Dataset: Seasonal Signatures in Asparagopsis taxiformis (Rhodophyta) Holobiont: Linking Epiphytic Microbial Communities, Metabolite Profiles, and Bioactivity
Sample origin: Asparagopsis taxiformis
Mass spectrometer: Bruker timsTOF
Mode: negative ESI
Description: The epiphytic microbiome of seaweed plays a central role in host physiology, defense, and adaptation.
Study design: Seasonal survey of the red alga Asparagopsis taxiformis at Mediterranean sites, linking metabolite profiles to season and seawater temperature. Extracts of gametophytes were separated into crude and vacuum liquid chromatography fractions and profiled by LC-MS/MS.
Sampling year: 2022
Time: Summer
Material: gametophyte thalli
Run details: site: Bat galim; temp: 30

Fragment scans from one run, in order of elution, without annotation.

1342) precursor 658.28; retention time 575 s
126.91 (100);
284.25 (40)

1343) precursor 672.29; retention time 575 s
118.92 (25);
126.90 (65);
284.26 (100);
448.25 (30);
535.36 (20)

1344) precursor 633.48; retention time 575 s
126.90 (17);
255.24 (9);
282.27 (12);
282.28 (14);
633.48 (100)

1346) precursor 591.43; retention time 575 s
126.91 (23);
161.10 (11);
241.22 (27);
257.21 (8);
349.19 (9);
349.21 (40);
350.21 (8);
412.32 (7);
533.35 (7);
589.47 (8);
591.43 (100);
591.46 (11)

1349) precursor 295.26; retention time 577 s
237.11 (5);
295.27 (100)

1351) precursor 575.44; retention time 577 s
125.10 (4);
126.90 (8);
241.22 (40);
242.22 (5);
290.04 (4);
321.17 (4);
333.21 (55);
334.21 (17);
366.17 (4);
575.44 (100)

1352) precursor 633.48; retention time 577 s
126.91 (24);
633.47 (100)

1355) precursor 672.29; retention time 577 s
126.90 (100);
264.99 (17);
282.28 (19);
284.26 (72);
305.00 (31);
448.24 (19);
468.25 (20);
488.26 (23);
534.36 (18)

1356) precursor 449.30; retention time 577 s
363.18 (100);
364.18 (26);
433.26 (70);
434.26 (22);
435.26 (50)

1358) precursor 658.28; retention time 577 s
126.91 (100);
284.26 (43);
612.34 (44)

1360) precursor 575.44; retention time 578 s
126.90 (13);
227.20 (4);
239.20 (7);
241.22 (50);
242.22 (4);
321.18 (4);
322.18 (8);
333.21 (97);
334.21 (21);
335.21 (6);
575.44 (100)

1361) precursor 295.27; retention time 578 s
204.98 (6);
295.26 (100)

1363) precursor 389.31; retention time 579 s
329.29 (100);
330.29 (54)

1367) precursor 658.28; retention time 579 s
126.91 (100)

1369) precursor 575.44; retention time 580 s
126.91 (7);
239.20 (6);
241.22 (18);
333.21 (61);
575.44 (100)

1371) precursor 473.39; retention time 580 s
473.31 (23);
473.38 (100)

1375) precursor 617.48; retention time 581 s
126.91 (97);
363.18 (75);
531.37 (100);
532.37 (42);
533.39 (26);
601.45 (64);
601.49 (23);
602.45 (34);
603.46 (35);
617.49 (34)

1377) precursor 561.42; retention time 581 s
126.91 (28);
142.33 (5);
227.20 (68);
228.21 (20);
241.22 (42);
242.22 (7);
255.23 (8);
319.20 (8);
333.21 (10);
365.17 (5);
484.15 (9);
561.42 (100)

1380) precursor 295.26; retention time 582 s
295.23 (4);
295.27 (100)

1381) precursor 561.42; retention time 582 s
126.91 (11);
227.20 (80);
228.21 (8);
241.22 (53);
242.22 (11);
319.20 (27);
320.20 (5);
333.21 (13);
334.22 (8);
510.71 (4);
561.42 (100)

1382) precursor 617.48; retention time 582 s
126.91 (69);
233.16 (20);
363.19 (100);
365.18 (17);
488.39 (16);
531.37 (70);
532.38 (28);
601.45 (78);
602.46 (23);
617.48 (42)

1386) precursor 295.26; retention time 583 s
295.26 (100)

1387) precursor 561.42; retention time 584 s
126.91 (31);
227.20 (64);
228.21 (33);
241.22 (88);
319.20 (22);
333.21 (17);
561.39 (8);
561.42 (100)

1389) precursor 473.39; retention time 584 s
457.36 (29);
473.39 (100)

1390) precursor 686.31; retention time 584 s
126.90 (20);
312.29 (24);
313.29 (27);
641.57 (100)

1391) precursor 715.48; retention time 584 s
126.91 (100);
312.29 (20);
390.17 (87);
715.48 (47)

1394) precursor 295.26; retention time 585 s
260.11 (3);
295.26 (100)

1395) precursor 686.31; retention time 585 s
126.90 (100);
305.00 (32);
312.29 (64);
456.28 (41);
641.57 (80);
642.58 (49)

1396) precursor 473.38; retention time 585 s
189.74 (14);
473.39 (100)

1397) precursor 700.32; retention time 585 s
126.90 (22);
285.00 (8);
312.29 (100);
313.29 (7);
456.27 (8);
457.28 (8);
476.28 (8);
496.28 (23);
516.29 (8);
540.27 (8);
641.57 (86);
642.58 (21)

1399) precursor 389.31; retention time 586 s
295.26 (100)

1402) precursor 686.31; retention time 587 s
126.91 (78);
312.29 (100);
313.29 (28);
476.28 (26);
516.29 (29);
641.57 (72);
642.58 (29)

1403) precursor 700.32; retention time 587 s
126.91 (14);
147.59 (7);
264.99 (6);
269.46 (6);
312.29 (100);
313.29 (28);
416.26 (6);
436.26 (9);
456.27 (13);
476.27 (23);
496.28 (14);
500.12 (7);
516.29 (10);
540.28 (6);
641.57 (60);
642.58 (14);
642.60 (7);
654.58 (7)

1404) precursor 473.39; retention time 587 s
473.38 (100)

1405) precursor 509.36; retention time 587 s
126.90 (100);
509.29 (94)

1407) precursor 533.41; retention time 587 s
126.90 (17);
473.38 (100);
474.39 (41);
475.39 (7);
533.35 (9);
533.39 (4)

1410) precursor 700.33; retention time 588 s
126.91 (12);
305.00 (11);
312.29 (100);
313.29 (15);
369.30 (7);
456.27 (13);
457.27 (5);
476.27 (8);
476.29 (4);
477.28 (8);
496.28 (9);
497.28 (6);
516.29 (10);
517.29 (5);
540.27 (5);
640.91 (4);
641.57 (36);
642.58 (12);
643.56 (5);
700.49 (5)

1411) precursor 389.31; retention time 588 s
129.38 (84);
329.29 (100);
331.28 (38)

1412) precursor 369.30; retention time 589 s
270.24 (100)

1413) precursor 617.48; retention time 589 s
126.90 (100);
363.18 (46);
531.37 (60);
532.37 (23);
601.45 (62);
602.45 (28);
603.45 (13);
617.45 (12);
617.49 (25)

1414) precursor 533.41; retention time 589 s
126.91 (25);
473.38 (100);
474.39 (32);
475.38 (6);
475.39 (7);
533.36 (7)

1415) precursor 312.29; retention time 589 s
219.09 (100)

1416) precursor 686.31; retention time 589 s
126.91 (32);
312.29 (100);
313.30 (40);
343.02 (14);
476.28 (38);
641.57 (64);
642.57 (17)

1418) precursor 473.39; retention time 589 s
387.27 (18);
473.39 (100)

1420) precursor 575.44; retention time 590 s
241.22 (100);
242.22 (19);
333.21 (16);
334.21 (4);
575.44 (97)

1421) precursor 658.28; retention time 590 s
126.90 (100);
284.26 (40);
312.29 (41)

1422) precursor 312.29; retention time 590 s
264.27 (100)

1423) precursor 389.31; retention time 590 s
329.29 (100)

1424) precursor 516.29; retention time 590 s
281.24 (83);
476.27 (100)

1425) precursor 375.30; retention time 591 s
329.29 (100)

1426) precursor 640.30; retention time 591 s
126.91 (100);
161.10 (51);
299.05 (39)
